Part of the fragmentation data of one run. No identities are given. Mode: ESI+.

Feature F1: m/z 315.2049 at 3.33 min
[86.0968, 12]
[157.1043, 11]
[168.1377, 26]
[170.0946, 11]
[175.1516, 11]
[185.1332, 10]
[186.1502, 20]
[194.1530, 23]
[209.1635, 11]
[237.1621, 100]
[247.1074, 10]
[253.1917, 10]
[255.1711, 46]
[260.0514, 10]
[278.1345, 11]
[297.1816, 13]
[313.1738, 13]
[315.2077, 19]

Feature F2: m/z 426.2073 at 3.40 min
[86.0983, 2]
[95.0865, 3]
[116.0737, 4]
[126.0928, 3]
[180.1044, 100]
[181.1076, 13]
[245.1898, 2]
[281.1275, 3]
[305.1868, 61]
[306.1943, 8]
[327.1303, 5]
[353.2461, 3]
[371.2574, 4]
[389.2723, 6]
[390.2741, 3]
[424.1876, 26]
[424.2461, 2]
[426.2058, 8]

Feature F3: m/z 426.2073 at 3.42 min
[86.0956, 8]
[116.0708, 5]
[120.0785, 4]
[126.0930, 4]
[180.1034, 100]
[181.1059, 5]
[229.1540, 4]
[305.1869, 54]
[306.1917, 14]
[307.1986, 5]
[327.1349, 5]
[353.2551, 9]
[371.2590, 10]
[389.2698, 14]
[424.1863, 23]
[424.2554, 4]
[424.2928, 4]
[426.2017, 14]

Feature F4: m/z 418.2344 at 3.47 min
[86.0959, 18]
[130.0643, 7]
[159.0936, 8]
[188.0709, 9]
[193.0994, 16]
[205.0987, 9]
[213.1329, 8]
[213.1578, 8]
[227.1198, 13]
[235.1085, 6]
[255.1139, 16]
[258.1640, 9]
[283.1051, 6]
[286.1601, 7]
[294.1571, 19]
[321.1827, 14]
[398.1692, 16]
[418.2307, 100]

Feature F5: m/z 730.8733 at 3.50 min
[120.0801, 52]
[212.1053, 38]
[215.1402, 37]
[229.1336, 45]
[233.1704, 48]
[287.1398, 54]
[301.1632, 35]
[305.1888, 34]
[364.1895, 100]
[365.1899, 44]
[385.2215, 61]
[398.1779, 47]
[418.2293, 57]
[607.3095, 40]
[727.8815, 35]
[728.0175, 43]
[728.3875, 48]
[730.8683, 78]

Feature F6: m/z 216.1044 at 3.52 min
[91.0522, 7]
[116.0655, 6]
[128.0609, 7]
[131.9930, 5]
[149.0137, 5]
[156.0862, 6]
[172.0783, 5]
[174.0823, 7]
[181.1230, 7]
[185.0760, 13]
[188.1065, 10]
[195.0775, 9]
[197.0464, 4]
[198.0901, 4]
[198.1997, 5]
[212.0983, 5]
[214.1498, 3]
[216.1025, 100]

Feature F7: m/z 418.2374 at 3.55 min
[86.0958, 100]
[117.0715, 40]
[121.0966, 45]
[130.0666, 49]
[144.0814, 37]
[147.0867, 39]
[189.1297, 37]
[227.1124, 57]
[230.1150, 46]
[275.1359, 34]
[287.1664, 37]
[295.1764, 34]
[303.2080, 35]
[321.1830, 45]
[402.2061, 95]
[416.1778, 57]
[416.2169, 37]
[416.2500, 55]

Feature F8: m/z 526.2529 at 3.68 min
[86.0963, 4]
[100.0753, 5]
[104.0524, 6]
[116.0704, 4]
[120.0837, 4]
[133.0350, 8]
[150.0602, 100]
[151.0633, 10]
[155.0847, 4]
[166.0867, 4]
[180.1055, 6]
[217.1366, 4]
[279.2388, 15]
[428.2833, 4]
[481.2482, 4]
[523.3779, 16]
[524.2645, 4]
[524.3410, 4]

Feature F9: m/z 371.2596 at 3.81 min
[81.0715, 34]
[124.0721, 38]
[151.1141, 24]
[159.1189, 51]
[189.1320, 24]
[237.1484, 27]
[238.0704, 24]
[245.1527, 31]
[288.1794, 25]
[297.1842, 32]
[333.2124, 26]
[337.2031, 39]
[351.2262, 31]
[353.2457, 40]
[354.1817, 46]
[357.1633, 28]
[369.2243, 58]
[371.2605, 100]

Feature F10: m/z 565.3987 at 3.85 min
[112.0838, 5]
[130.0826, 4]
[155.1188, 4]
[159.0981, 7]
[175.1189, 10]
[198.1186, 6]
[209.1027, 7]
[229.1534, 4]
[381.2348, 4]
[441.1860, 5]
[520.3403, 5]
[530.3929, 4]
[562.3001, 5]
[562.3276, 6]
[562.3692, 5]
[563.2730, 5]
[563.3265, 7]
[565.3990, 100]

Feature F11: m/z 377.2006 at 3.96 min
[99.0806, 22]
[113.0590, 26]
[121.1048, 31]
[137.0958, 20]
[151.1104, 20]
[155.0744, 27]
[161.1346, 46]
[171.1092, 33]
[177.1286, 18]
[179.1443, 28]
[209.1232, 27]
[259.2108, 40]
[277.2173, 99]
[278.2250, 22]
[295.2250, 100]
[296.2301, 22]
[339.1804, 33]
[377.1983, 24]

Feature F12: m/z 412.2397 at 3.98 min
[99.0796, 29]
[125.0948, 27]
[143.0823, 30]
[149.0953, 33]
[175.1177, 29]
[189.1135, 67]
[213.1236, 37]
[237.1532, 27]
[259.2069, 38]
[277.2192, 85]
[279.2336, 100]
[295.1779, 27]
[295.2313, 98]
[357.2429, 29]
[359.2223, 26]
[393.2354, 26]
[394.2263, 37]
[412.2398, 27]

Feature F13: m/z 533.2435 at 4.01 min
[180.1055, 36]
[185.1352, 33]
[205.1236, 38]
[217.1351, 100]
[271.1131, 46]
[272.1122, 31]
[282.1393, 44]
[337.2555, 42]
[360.1911, 33]
[418.1914, 94]
[462.2700, 33]
[480.2776, 92]
[483.2685, 46]
[530.3085, 38]
[530.3660, 43]
[531.2206, 33]
[531.2632, 38]
[531.3680, 36]

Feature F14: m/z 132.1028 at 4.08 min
[86.0949, 56]
[113.9644, 11]
[132.1042, 100]

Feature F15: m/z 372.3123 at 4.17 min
[107.0848, 15]
[133.1017, 21]
[145.1025, 22]
[147.1199, 18]
[175.1523, 15]
[209.1220, 15]
[213.1267, 16]
[213.1661, 28]
[227.1315, 29]
[255.1721, 15]
[261.1834, 24]
[273.2194, 14]
[335.2235, 17]
[353.2434, 28]
[354.2553, 27]
[355.2500, 21]
[357.1985, 15]
[372.3112, 100]

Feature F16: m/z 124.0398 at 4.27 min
[78.0347, 1]
[124.0402, 100]

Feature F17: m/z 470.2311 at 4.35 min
[166.0920, 7]
[168.1391, 8]
[196.1342, 7]
[293.1959, 7]
[297.1970, 9]
[317.1499, 8]
[333.1780, 8]
[345.1492, 100]
[346.1490, 30]
[370.2222, 7]
[388.2157, 7]
[406.2186, 7]
[410.2635, 11]
[449.3241, 7]
[467.2658, 9]
[468.2473, 8]
[468.3137, 7]
[470.2300, 51]

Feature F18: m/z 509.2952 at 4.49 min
[137.1053, 5]
[147.1247, 6]
[149.0931, 5]
[163.1196, 6]
[175.1177, 7]
[213.1253, 100]
[270.2040, 6]
[271.1251, 5]
[427.2130, 6]
[427.2443, 11]
[451.1994, 5]
[473.2813, 5]
[492.3495, 5]
[506.2785, 8]
[506.3078, 10]
[507.2096, 8]
[507.2659, 10]
[507.3076, 8]

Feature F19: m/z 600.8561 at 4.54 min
[180.1033, 26]
[187.0759, 34]
[197.1333, 16]
[232.0992, 17]
[244.0938, 39]
[263.1819, 20]
[301.1594, 24]
[329.1895, 26]
[344.1596, 16]
[355.2324, 26]
[357.1797, 16]
[428.2175, 30]
[541.3038, 30]
[547.3384, 27]
[597.3370, 24]
[598.3510, 23]
[599.3446, 46]
[600.8541, 100]

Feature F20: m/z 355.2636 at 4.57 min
[81.0703, 31]
[104.8743, 23]
[117.0679, 31]
[123.0814, 29]
[135.0832, 32]
[151.0801, 29]
[191.1481, 45]
[197.1351, 31]
[199.1529, 50]
[245.1573, 25]
[263.1637, 31]
[270.1533, 31]
[276.2129, 24]
[281.1914, 24]
[335.1331, 25]
[344.1703, 25]
[353.2498, 100]
[355.2602, 87]

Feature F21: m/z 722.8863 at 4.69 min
[84.0808, 12]
[86.0967, 21]
[136.0765, 11]
[141.1006, 13]
[147.1143, 10]
[229.1169, 10]
[297.1756, 20]
[313.1464, 11]
[371.2628, 12]
[376.0490, 12]
[393.2376, 13]
[440.2548, 12]
[573.3198, 21]
[690.3715, 11]
[719.3647, 11]
[719.4179, 14]
[720.3768, 12]
[722.8891, 100]

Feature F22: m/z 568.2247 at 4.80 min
[355.2578, 11]
[373.2799, 11]
[393.2119, 40]
[411.2268, 50]
[412.2243, 26]
[429.2324, 26]
[447.2435, 23]
[465.2504, 11]
[469.2967, 21]
[487.2974, 13]
[488.3041, 14]
[509.1930, 10]
[527.2008, 74]
[528.2052, 27]
[545.2066, 100]
[546.2112, 27]
[565.3762, 11]
[566.3890, 9]

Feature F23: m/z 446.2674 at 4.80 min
[86.0985, 7]
[117.0704, 6]
[169.0951, 6]
[175.1111, 9]
[223.1493, 6]
[229.1877, 6]
[245.1507, 8]
[261.1295, 9]
[271.2105, 6]
[303.2094, 8]
[349.2046, 7]
[395.3007, 11]
[411.2460, 9]
[428.3096, 9]
[429.2920, 6]
[430.3022, 6]
[444.2436, 17]
[446.2669, 100]

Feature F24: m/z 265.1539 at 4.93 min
[82.0737, 29]
[131.0820, 13]
[177.0777, 14]
[187.0880, 14]
[198.0495, 15]
[206.1213, 25]
[212.1265, 16]
[215.1179, 35]
[224.0852, 16]
[224.1277, 100]
[231.1767, 21]
[233.1323, 77]
[236.1308, 19]
[244.1155, 13]
[250.8168, 17]
[253.7949, 14]
[254.1499, 75]
[263.1548, 61]

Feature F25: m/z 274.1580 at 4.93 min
[79.0567, 12]
[82.0749, 12]
[105.0733, 14]
[107.0839, 19]
[147.1168, 13]
[165.9691, 16]
[175.0904, 13]
[175.1156, 13]
[179.1287, 13]
[183.0060, 13]
[193.1231, 31]
[211.1166, 17]
[229.1435, 100]
[229.1936, 15]
[232.0967, 16]
[250.1468, 21]
[257.1584, 25]
[258.1780, 29]

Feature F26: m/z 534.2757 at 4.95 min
[344.2227, 22]
[362.2430, 29]
[381.3118, 12]
[399.3234, 17]
[411.2228, 23]
[429.2321, 22]
[447.2409, 17]
[465.2559, 38]
[483.2630, 85]
[484.2619, 20]
[495.3354, 14]
[511.2609, 100]
[512.2595, 16]
[513.3678, 16]
[514.3506, 14]
[531.3635, 93]
[532.3159, 35]
[532.3735, 21]

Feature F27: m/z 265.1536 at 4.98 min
[81.0690, 34]
[119.0826, 32]
[130.0488, 26]
[132.0542, 26]
[156.0609, 26]
[170.0721, 28]
[201.1670, 36]
[215.0216, 26]
[215.1232, 54]
[224.1248, 61]
[233.1341, 100]
[236.1361, 67]
[239.0804, 28]
[241.1286, 68]
[242.1404, 46]
[256.1506, 35]
[260.1519, 28]
[263.1496, 53]

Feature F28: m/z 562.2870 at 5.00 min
[75.0258, 32]
[132.1077, 18]
[171.1169, 31]
[209.1335, 15]
[213.1651, 34]
[228.1866, 17]
[295.2446, 20]
[337.2573, 18]
[413.3089, 22]
[428.2997, 100]
[429.3037, 63]
[446.3116, 65]
[464.3213, 87]
[465.3348, 30]
[466.3208, 17]
[482.3331, 71]
[483.3268, 26]
[486.3361, 21]

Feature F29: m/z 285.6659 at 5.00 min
[150.0622, 14]
[171.0902, 19]
[196.1094, 18]
[206.1167, 37]
[209.1227, 17]
[215.1198, 36]
[217.0757, 14]
[224.1244, 71]
[233.1283, 16]
[242.1330, 30]
[251.1424, 48]
[260.1531, 57]
[262.8342, 15]
[263.1489, 35]
[272.1564, 100]
[274.1613, 16]
[283.1720, 12]
[284.1274, 24]

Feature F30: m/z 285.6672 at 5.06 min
[95.0867, 13]
[159.0936, 13]
[206.1152, 29]
[209.1247, 20]
[215.1217, 70]
[218.1295, 14]
[224.1260, 100]
[225.1317, 15]
[229.0764, 11]
[233.1316, 47]
[236.1382, 11]
[242.1400, 48]
[251.1447, 72]
[260.1501, 27]
[263.1583, 12]
[265.1516, 11]
[272.1555, 46]
[274.1603, 28]

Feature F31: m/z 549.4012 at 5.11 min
[86.0958, 4]
[135.1183, 6]
[175.1203, 3]
[181.1249, 4]
[232.1349, 4]
[339.2681, 4]
[355.2677, 4]
[356.2679, 6]
[409.1810, 4]
[413.1834, 5]
[445.2092, 9]
[496.3501, 6]
[500.3592, 4]
[527.2262, 4]
[531.3945, 7]
[546.3350, 4]
[547.3544, 7]
[549.4014, 100]

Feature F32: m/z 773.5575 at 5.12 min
[161.1321, 12]
[193.1212, 7]
[247.1709, 6]
[255.2142, 18]
[311.2389, 9]
[329.2507, 92]
[330.2515, 21]
[337.2554, 7]
[347.2599, 100]
[348.2628, 32]
[355.2660, 35]
[356.2643, 6]
[365.1959, 6]
[373.2752, 87]
[374.2759, 17]
[391.2854, 23]
[392.2820, 4]
[773.5559, 18]

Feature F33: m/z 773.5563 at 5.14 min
[81.0698, 7]
[147.1183, 5]
[161.1327, 8]
[193.1246, 12]
[255.2110, 19]
[311.2399, 6]
[329.2482, 100]
[330.2507, 18]
[337.2542, 8]
[347.2602, 85]
[348.2627, 21]
[355.2652, 44]
[356.2686, 9]
[373.2763, 69]
[374.2798, 15]
[391.2845, 17]
[392.2921, 5]
[773.5516, 12]

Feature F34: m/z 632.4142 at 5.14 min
[147.1186, 17]
[175.1208, 14]
[337.2478, 15]
[355.2634, 83]
[373.2738, 63]
[374.2828, 32]
[411.2290, 14]
[429.2322, 55]
[430.2380, 29]
[447.2467, 69]
[448.2431, 24]
[463.2347, 16]
[465.2564, 73]
[466.2593, 26]
[481.2505, 42]
[614.3820, 17]
[630.3541, 17]
[632.4119, 100]

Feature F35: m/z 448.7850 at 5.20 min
[135.1169, 31]
[137.0479, 31]
[355.2636, 79]
[373.2733, 94]
[409.7501, 33]
[410.2673, 44]
[413.2364, 44]
[413.3134, 44]
[414.2987, 33]
[419.2648, 42]
[429.2335, 41]
[429.2836, 32]
[435.2471, 32]
[437.2699, 33]
[437.7744, 27]
[446.2614, 67]
[446.2976, 36]
[447.2494, 100]

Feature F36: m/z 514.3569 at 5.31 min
[129.0702, 17]
[131.0721, 100]
[161.1348, 27]
[165.0925, 18]
[169.1031, 17]
[185.1354, 19]
[189.1121, 28]
[215.1796, 17]
[305.1930, 18]
[464.2887, 57]
[477.3238, 27]
[481.3199, 20]
[482.2993, 28]
[497.3275, 29]
[500.3025, 51]
[511.3304, 17]
[512.2686, 18]
[514.3593, 51]

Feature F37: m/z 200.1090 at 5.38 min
[81.0689, 6]
[108.0484, 4]
[109.0515, 5]
[111.1206, 6]
[119.0883, 9]
[158.9695, 10]
[178.1096, 7]
[183.1101, 4]
[185.1057, 7]
[200.1111, 100]

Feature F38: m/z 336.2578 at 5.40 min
[93.0604, 6]
[137.0973, 9]
[147.1037, 6]
[151.1197, 7]
[167.0926, 10]
[169.1080, 6]
[179.1223, 9]
[189.1676, 11]
[195.1095, 9]
[289.2153, 7]
[290.2093, 11]
[291.2233, 8]
[296.1209, 6]
[301.2146, 9]
[308.2124, 9]
[317.2120, 12]
[319.2426, 6]
[336.2566, 100]

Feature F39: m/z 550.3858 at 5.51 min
[99.0810, 11]
[109.1033, 8]
[130.0854, 9]
[175.1504, 9]
[214.1682, 8]
[355.2771, 10]
[453.3002, 8]
[467.2644, 8]
[497.3398, 48]
[498.3529, 21]
[499.3075, 10]
[532.3663, 12]
[533.3010, 10]
[547.2697, 8]
[547.3203, 16]
[547.3615, 12]
[548.3317, 11]
[550.3817, 100]

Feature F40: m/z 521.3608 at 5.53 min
[131.0877, 50]
[132.1041, 51]
[201.1643, 48]
[292.1978, 37]
[297.2209, 40]
[337.2645, 37]
[468.3562, 58]
[485.3321, 65]
[486.3546, 83]
[487.3616, 38]
[503.3470, 75]
[504.3454, 86]
[518.3218, 58]
[518.3627, 48]
[519.2449, 39]
[519.3139, 100]
[519.3623, 62]
[521.3589, 94]

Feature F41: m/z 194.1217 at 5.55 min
[133.0847, 14]
[133.1012, 14]
[136.1206, 25]
[144.0501, 5]
[175.1478, 8]
[177.1334, 12]
[181.0334, 14]
[189.0441, 12]
[191.1157, 16]
[194.1195, 100]

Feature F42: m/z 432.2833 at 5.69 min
[109.1007, 13]
[135.1147, 13]
[177.0918, 13]
[189.1622, 19]
[199.1526, 15]
[211.1487, 12]
[271.2052, 12]
[336.2628, 12]
[355.2755, 28]
[361.2491, 13]
[377.2433, 18]
[391.2207, 15]
[395.2432, 16]
[413.3040, 100]
[414.3131, 17]
[415.3170, 23]
[430.2581, 27]
[432.2838, 86]

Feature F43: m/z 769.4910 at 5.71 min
[173.1262, 6]
[213.1633, 8]
[214.1723, 7]
[229.2024, 6]
[245.1575, 8]
[261.1862, 7]
[279.2338, 44]
[353.2546, 8]
[355.2625, 72]
[356.2642, 17]
[357.2722, 10]
[373.2776, 100]
[374.2799, 22]
[375.2809, 11]
[391.2858, 15]
[405.1621, 6]
[413.2011, 6]
[705.3572, 6]

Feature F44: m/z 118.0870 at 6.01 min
[117.0685, 12]
[118.0874, 100]
[118.1466, 7]

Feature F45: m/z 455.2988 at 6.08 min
[93.0675, 4]
[107.0881, 4]
[121.1027, 5]
[125.0935, 4]
[151.1143, 4]
[221.1581, 7]
[249.1992, 4]
[367.2234, 5]
[377.2309, 4]
[385.2335, 5]
[399.2923, 5]
[419.2874, 4]
[435.3065, 5]
[453.1859, 18]
[453.2358, 5]
[453.2809, 11]
[453.3253, 4]
[455.3006, 100]

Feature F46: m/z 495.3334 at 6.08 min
[119.0914, 23]
[123.1161, 21]
[193.1262, 23]
[227.1471, 21]
[229.1613, 21]
[239.1679, 32]
[246.1270, 23]
[279.2390, 21]
[339.1960, 23]
[377.2589, 21]
[457.2967, 30]
[457.3413, 27]
[474.2932, 22]
[475.3194, 25]
[478.2844, 31]
[492.3016, 60]
[493.3161, 100]
[493.3649, 25]

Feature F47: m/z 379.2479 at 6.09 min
[133.1032, 15]
[146.0618, 16]
[149.0893, 16]
[180.1106, 14]
[206.1824, 14]
[241.1602, 14]
[247.1680, 16]
[295.2291, 14]
[311.2140, 17]
[325.2102, 14]
[343.2552, 14]
[361.2351, 17]
[361.2721, 24]
[363.2113, 16]
[363.3068, 21]
[377.2327, 51]
[377.2653, 60]
[379.2490, 100]

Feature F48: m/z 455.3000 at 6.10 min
[131.0856, 4]
[149.0980, 4]
[195.1421, 7]
[219.1413, 4]
[241.1624, 5]
[321.2420, 5]
[379.2589, 4]
[414.2636, 5]
[417.3104, 5]
[421.2699, 8]
[427.3815, 4]
[435.2500, 4]
[435.2777, 6]
[437.2526, 5]
[453.1901, 10]
[453.2424, 5]
[453.2850, 11]
[455.2987, 100]

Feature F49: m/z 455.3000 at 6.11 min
[93.0673, 3]
[95.0857, 5]
[119.0855, 5]
[147.1193, 5]
[149.0989, 6]
[187.1103, 4]
[188.1533, 4]
[251.2043, 4]
[375.2649, 5]
[415.2842, 4]
[419.2708, 3]
[421.2657, 3]
[435.2677, 4]
[439.2690, 5]
[453.2471, 6]
[453.2902, 6]
[453.3492, 4]
[455.2981, 100]

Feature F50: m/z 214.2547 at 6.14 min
[84.9569, 8]
[117.0771, 13]
[143.9944, 6]
[147.1146, 8]
[151.1092, 5]
[157.1012, 5]
[167.1084, 11]
[203.0698, 8]
[214.2573, 100]

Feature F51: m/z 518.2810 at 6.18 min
[231.1760, 8]
[261.1479, 10]
[395.2309, 30]
[396.2269, 11]
[413.2404, 39]
[414.2415, 13]
[431.2494, 50]
[432.2527, 24]
[449.2582, 35]
[450.2600, 14]
[467.2695, 56]
[468.2679, 11]
[485.2795, 8]
[495.2623, 100]
[496.2643, 20]
[513.2766, 9]
[515.3066, 17]
[516.3239, 8]

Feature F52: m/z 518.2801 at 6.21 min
[183.0771, 6]
[188.1513, 7]
[395.2298, 20]
[413.2395, 55]
[414.2357, 15]
[431.2518, 36]
[432.2548, 18]
[449.2573, 46]
[450.2726, 9]
[467.2720, 39]
[468.2806, 22]
[477.2558, 14]
[495.1363, 7]
[495.2636, 100]
[496.2686, 17]
[499.2985, 6]
[513.2683, 12]
[516.2838, 7]

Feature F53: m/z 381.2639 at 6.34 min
[93.0700, 15]
[131.0877, 23]
[153.0960, 11]
[175.1040, 11]
[191.1078, 13]
[191.1899, 11]
[215.1411, 10]
[215.1791, 18]
[221.1467, 10]
[237.1667, 13]
[266.1261, 12]
[270.1208, 11]
[333.1318, 12]
[345.2530, 12]
[352.2459, 11]
[361.2131, 11]
[379.2436, 32]
[381.2592, 100]

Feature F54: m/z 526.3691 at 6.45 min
[121.1012, 8]
[142.0276, 100]
[159.1177, 5]
[161.1344, 14]
[175.1523, 5]
[187.1485, 6]
[217.1933, 6]
[249.1892, 5]
[255.2143, 8]
[283.2458, 5]
[367.3413, 23]
[385.3481, 21]
[386.3490, 5]
[507.3925, 5]
[523.3821, 6]
[524.2661, 6]
[524.3361, 6]
[526.3698, 6]

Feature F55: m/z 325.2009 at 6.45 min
[95.0858, 22]
[97.0641, 12]
[99.0802, 14]
[124.0773, 12]
[127.0597, 10]
[155.0322, 14]
[168.9865, 11]
[177.0669, 11]
[207.1023, 15]
[242.1217, 10]
[278.2183, 11]
[280.2307, 15]
[289.1892, 15]
[307.1883, 10]
[309.2108, 17]
[323.1771, 17]
[323.2565, 12]
[325.2033, 100]

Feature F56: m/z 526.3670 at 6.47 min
[132.1048, 8]
[134.1081, 4]
[135.1171, 7]
[142.0278, 100]
[143.0308, 4]
[147.1172, 6]
[221.1571, 4]
[275.2092, 4]
[367.3379, 10]
[385.3486, 16]
[505.2360, 3]
[505.3437, 4]
[506.3442, 4]
[507.3840, 3]
[523.2682, 7]
[523.3184, 4]
[524.3842, 5]
[526.3671, 8]

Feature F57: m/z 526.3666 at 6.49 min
[109.1026, 5]
[119.0877, 6]
[133.1037, 9]
[142.0279, 100]
[147.1200, 9]
[162.1360, 5]
[207.1429, 5]
[273.1902, 5]
[367.3314, 11]
[368.3422, 7]
[385.3443, 13]
[386.3538, 9]
[506.3445, 7]
[507.2117, 5]
[507.3607, 8]
[523.3243, 6]
[523.3909, 10]
[524.3497, 6]

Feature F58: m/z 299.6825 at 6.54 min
[157.0995, 11]
[208.1127, 8]
[215.1194, 23]
[220.1343, 8]
[224.1227, 17]
[238.1398, 14]
[241.1509, 8]
[247.1486, 33]
[256.1528, 100]
[257.2423, 9]
[265.1590, 64]
[267.8927, 8]
[274.1632, 13]
[277.1768, 10]
[280.2707, 11]
[286.1245, 10]
[286.1685, 11]
[292.1174, 8]

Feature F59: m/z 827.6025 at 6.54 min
[161.1331, 13]
[175.1511, 12]
[177.1286, 12]
[245.1512, 11]
[319.2407, 9]
[337.2519, 10]
[338.2565, 13]
[355.2649, 100]
[356.2690, 24]
[373.2758, 80]
[374.2745, 18]
[383.2947, 52]
[384.2988, 24]
[401.3075, 61]
[402.3128, 17]
[437.1942, 69]
[438.2037, 16]
[827.6046, 15]

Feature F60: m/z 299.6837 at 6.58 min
[123.0815, 17]
[184.0757, 17]
[201.1187, 19]
[215.1180, 27]
[216.1401, 27]
[224.1250, 35]
[225.1243, 21]
[232.1111, 18]
[233.1420, 19]
[247.1463, 21]
[253.1927, 20]
[255.1629, 17]
[256.1540, 100]
[264.1680, 24]
[268.1641, 44]
[277.1674, 17]
[280.2500, 20]
[292.0918, 21]

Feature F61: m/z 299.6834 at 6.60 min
[109.1033, 88]
[161.1386, 58]
[169.1005, 49]
[178.1008, 49]
[185.0973, 69]
[185.1553, 69]
[187.0272, 71]
[216.1191, 66]
[224.1289, 89]
[229.1384, 77]
[237.1418, 54]
[247.1499, 68]
[248.1474, 52]
[253.1916, 65]
[256.1532, 97]
[265.1608, 100]
[274.1660, 68]
[280.1501, 62]

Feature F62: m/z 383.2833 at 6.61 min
[133.1015, 8]
[175.1176, 6]
[177.1275, 7]
[213.1726, 5]
[255.1848, 6]
[289.2161, 5]
[293.2055, 7]
[313.1062, 5]
[320.2291, 7]
[327.2324, 11]
[347.2624, 6]
[347.2859, 5]
[363.2508, 9]
[365.2719, 7]
[366.2694, 5]
[381.2134, 8]
[381.2381, 6]
[383.2818, 100]

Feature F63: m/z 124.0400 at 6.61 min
[113.9641, 2]
[124.0411, 100]

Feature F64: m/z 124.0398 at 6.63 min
[113.9622, 3]
[124.0400, 100]

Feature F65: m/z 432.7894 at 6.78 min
[135.1172, 11]
[195.1443, 12]
[247.1720, 8]
[357.2819, 100]
[358.2846, 17]
[394.2655, 13]
[395.2267, 18]
[403.2712, 32]
[403.7784, 14]
[404.2679, 8]
[412.2766, 84]
[412.7786, 49]
[413.2411, 68]
[421.2814, 91]
[421.7828, 42]
[422.2845, 13]
[430.2843, 9]
[431.2495, 68]

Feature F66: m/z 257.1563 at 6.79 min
[83.0853, 9]
[93.0685, 6]
[107.0854, 14]
[109.1049, 7]
[147.1190, 8]
[170.0818, 7]
[178.0925, 7]
[197.1011, 13]
[207.0546, 6]
[216.1279, 8]
[225.1345, 75]
[233.1312, 16]
[234.1404, 83]
[237.1448, 18]
[243.1453, 14]
[246.1489, 100]
[248.1486, 6]
[255.1562, 10]

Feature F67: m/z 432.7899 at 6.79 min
[135.1208, 9]
[137.1359, 5]
[189.1618, 5]
[195.1399, 7]
[357.2822, 100]
[358.2840, 19]
[394.7672, 7]
[395.2283, 26]
[403.2687, 34]
[403.7719, 14]
[412.2754, 68]
[412.7761, 42]
[413.2377, 68]
[414.2456, 14]
[421.2816, 80]
[421.7805, 13]
[422.2853, 12]
[431.2503, 55]

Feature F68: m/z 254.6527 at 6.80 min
[107.0855, 16]
[109.1007, 20]
[119.0866, 9]
[157.0711, 10]
[164.0778, 9]
[170.0815, 9]
[178.0955, 10]
[197.1217, 14]
[198.1199, 9]
[199.0645, 9]
[204.1114, 13]
[215.1181, 9]
[216.1324, 8]
[225.1354, 69]
[234.1387, 100]
[239.1464, 12]
[243.1434, 17]
[249.1113, 9]

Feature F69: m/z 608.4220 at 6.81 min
[221.1569, 6]
[243.2118, 5]
[357.2360, 5]
[357.2817, 80]
[358.2839, 27]
[413.2380, 25]
[414.2360, 5]
[431.2477, 29]
[432.2512, 8]
[447.2361, 5]
[449.2566, 40]
[450.2620, 8]
[467.2664, 18]
[590.4030, 7]
[599.4111, 8]
[599.9182, 8]
[605.3693, 5]
[608.4218, 100]

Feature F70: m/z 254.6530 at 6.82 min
[133.1004, 16]
[170.0781, 30]
[177.0888, 33]
[178.0953, 21]
[181.0517, 17]
[184.0951, 19]
[188.1004, 13]
[207.1223, 19]
[216.1272, 44]
[225.1061, 14]
[225.1347, 61]
[233.1441, 14]
[234.0730, 14]
[234.1393, 100]
[235.9914, 15]
[239.1528, 22]
[243.1485, 24]
[246.1505, 20]

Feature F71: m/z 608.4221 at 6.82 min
[261.1869, 4]
[357.2807, 74]
[358.2831, 15]
[395.2286, 13]
[396.2298, 3]
[403.7752, 3]
[413.2382, 22]
[414.2361, 5]
[431.2494, 37]
[432.2578, 8]
[447.2502, 3]
[449.2596, 40]
[450.2610, 11]
[467.2692, 19]
[468.2748, 5]
[599.4155, 9]
[599.9197, 9]
[608.4226, 100]

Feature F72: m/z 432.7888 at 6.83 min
[147.1194, 15]
[161.1336, 12]
[215.1795, 7]
[357.2805, 100]
[358.2859, 11]
[395.2282, 30]
[396.2329, 7]
[403.2691, 21]
[403.7711, 18]
[412.2744, 78]
[412.7777, 35]
[413.2374, 53]
[413.2784, 17]
[414.2378, 20]
[421.2821, 85]
[421.7836, 32]
[422.2790, 9]
[431.2487, 69]

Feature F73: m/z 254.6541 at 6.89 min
[93.0725, 11]
[95.0852, 14]
[164.0764, 12]
[184.0996, 22]
[193.1046, 9]
[195.1349, 10]
[213.1228, 10]
[216.1317, 22]
[221.0922, 11]
[224.1201, 9]
[225.1065, 9]
[225.1348, 100]
[227.1246, 8]
[233.1335, 10]
[234.1393, 35]
[238.2527, 10]
[243.1474, 22]
[246.1545, 18]

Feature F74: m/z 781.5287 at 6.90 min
[123.1180, 3]
[175.1497, 4]
[195.1405, 3]
[207.1416, 2]
[215.1808, 5]
[221.1534, 3]
[243.2119, 4]
[247.1702, 5]
[261.2232, 3]
[307.2656, 41]
[308.2679, 9]
[339.2701, 8]
[340.2796, 3]
[355.2668, 3]
[357.2808, 100]
[358.2844, 16]
[375.2918, 14]
[767.5895, 3]

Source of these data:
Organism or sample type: Mus musculus
Acquired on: maXis
Time: 11 months
Extract: ethanol-water (9:1)
Genotype: Cd8a knockout
Antibiotics: none
Material: feces
Treatment: high-fat diet
Health: NASH, HCC, CD8KO
Method: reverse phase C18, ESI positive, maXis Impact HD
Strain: C57Bl/6
Project: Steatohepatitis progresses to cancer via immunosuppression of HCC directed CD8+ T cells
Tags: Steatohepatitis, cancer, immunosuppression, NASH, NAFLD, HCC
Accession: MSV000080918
